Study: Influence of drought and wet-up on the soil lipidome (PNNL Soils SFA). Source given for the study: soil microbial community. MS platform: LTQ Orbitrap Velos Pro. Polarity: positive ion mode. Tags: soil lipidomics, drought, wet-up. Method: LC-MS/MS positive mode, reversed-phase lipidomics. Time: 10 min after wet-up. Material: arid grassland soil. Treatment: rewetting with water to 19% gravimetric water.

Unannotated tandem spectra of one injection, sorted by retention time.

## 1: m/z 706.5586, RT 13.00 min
452.4363 7
575.5978 6
592.5742 9
593.5215 19
670.6384 10
671.5880 6
687.6790 30
688.6176 100
689.5403 14

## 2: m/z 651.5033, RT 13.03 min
203.1135 8
316.1994 8
449.3306 25
520.3927 13
538.3973 100
583.4490 7
623.4767 5
633.4620 16

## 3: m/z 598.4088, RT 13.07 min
332.2256 28
343.3073 5
393.2371 11
411.2526 19
461.3208 14
479.3648 9
495.4182 5
513.2982 42
516.4655 10
562.5518 9
563.4149 7
579.5747 18
580.5378 100
581.3970 57

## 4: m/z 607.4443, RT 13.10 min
548.7446 10
549.4415 100
551.4500 7
560.4005 4
561.5659 5
571.4756 4
588.6287 17
589.5125 52
590.4634 5

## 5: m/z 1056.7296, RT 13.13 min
592.3432 6
643.3712 36
661.3575 100
891.6952 4
1038.7450 33

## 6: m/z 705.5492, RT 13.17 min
128.1430 5
132.1016 5
164.0927 8
199.1802 23
227.1751 10
245.1854 25
348.2887 6
366.2996 7
433.3777 100
461.3726 84
479.3828 5

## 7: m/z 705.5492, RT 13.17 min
245.1502 12
358.2492 9
461.4239 9
574.5385 14
592.4730 100
686.7585 8
687.6123 22

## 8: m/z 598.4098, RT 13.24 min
332.2069 90
343.0188 7
393.2781 10
411.2506 16
441.3637 5
461.2852 18
479.4461 10
513.2740 28
516.4940 40
553.5204 12
562.5572 11
579.7203 19
580.5260 100
581.4482 78

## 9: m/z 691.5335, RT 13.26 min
217.1016 8
330.2065 7
475.3593 11
574.4434 16
578.4523 9
592.3898 100
672.6658 6
673.5654 22

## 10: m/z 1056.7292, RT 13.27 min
592.5281 5
643.4255 39
647.4830 4
661.4021 100
891.8353 7
1020.8824 5
1038.7939 44
1039.8640 5

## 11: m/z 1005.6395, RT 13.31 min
424.1803 7
555.3917 34
614.4228 8
632.4754 6
761.5378 10
779.4965 16
874.7381 9
892.5860 100
977.7349 13
987.7538 20

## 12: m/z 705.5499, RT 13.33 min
245.1622 15
358.2574 10
461.3974 9
574.4942 15
592.4650 100
686.5889 5
687.5816 26
